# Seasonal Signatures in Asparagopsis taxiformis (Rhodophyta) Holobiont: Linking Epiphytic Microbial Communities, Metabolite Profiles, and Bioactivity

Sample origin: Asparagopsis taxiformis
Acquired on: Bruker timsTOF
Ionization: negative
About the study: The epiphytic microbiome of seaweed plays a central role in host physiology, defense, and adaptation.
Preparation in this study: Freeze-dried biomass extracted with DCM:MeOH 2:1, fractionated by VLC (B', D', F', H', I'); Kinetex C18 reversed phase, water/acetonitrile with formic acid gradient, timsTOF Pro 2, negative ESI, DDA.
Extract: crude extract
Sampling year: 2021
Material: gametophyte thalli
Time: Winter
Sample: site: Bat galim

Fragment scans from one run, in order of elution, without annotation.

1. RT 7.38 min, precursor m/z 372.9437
# m (10-50%)
331.1485
# s (above 50% of base peak)
116.9228 / 114.9265

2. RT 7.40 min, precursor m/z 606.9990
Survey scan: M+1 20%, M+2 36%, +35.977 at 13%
# s (above 50% of base peak)
126.9051

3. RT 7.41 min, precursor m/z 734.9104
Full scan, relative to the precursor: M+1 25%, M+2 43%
# w (below 10%)
288.7794
# s (above 50% of base peak)
126.9049

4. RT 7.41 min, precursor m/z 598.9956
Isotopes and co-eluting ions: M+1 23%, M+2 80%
# m (10-50%)
561.0223 / 556.8823 / 527.0493
# s (above 50% of base peak)
598.9948 / 563.0170 / 126.9047

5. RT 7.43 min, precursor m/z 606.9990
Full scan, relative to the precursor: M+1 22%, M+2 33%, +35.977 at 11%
# s (above 50% of base peak)
126.9053

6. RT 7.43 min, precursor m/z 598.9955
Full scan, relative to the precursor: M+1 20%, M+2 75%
# m (10-50%)
596.9994 / 565.0027 / 563.0090 / 527.0417 / 453.0827 / 126.9370 / 114.9248
# s (above 50% of base peak)
598.9938 / 126.9052

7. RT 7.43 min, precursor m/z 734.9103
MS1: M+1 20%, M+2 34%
# s (above 50% of base peak)
126.9050

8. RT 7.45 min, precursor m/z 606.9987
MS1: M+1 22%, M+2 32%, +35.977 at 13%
# s (above 50% of base peak)
126.9052

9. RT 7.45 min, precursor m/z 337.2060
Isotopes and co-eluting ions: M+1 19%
# m (10-50%)
183.0153
# s (above 50% of base peak)
337.2051

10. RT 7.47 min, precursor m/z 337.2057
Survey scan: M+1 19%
# w (below 10%)
183.0125
# s (above 50% of base peak)
337.2057

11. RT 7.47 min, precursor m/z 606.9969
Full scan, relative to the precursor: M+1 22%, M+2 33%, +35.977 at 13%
# s (above 50% of base peak)
126.9051

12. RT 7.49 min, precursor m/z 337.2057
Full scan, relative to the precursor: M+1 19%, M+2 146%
# s (above 50% of base peak)
337.2072
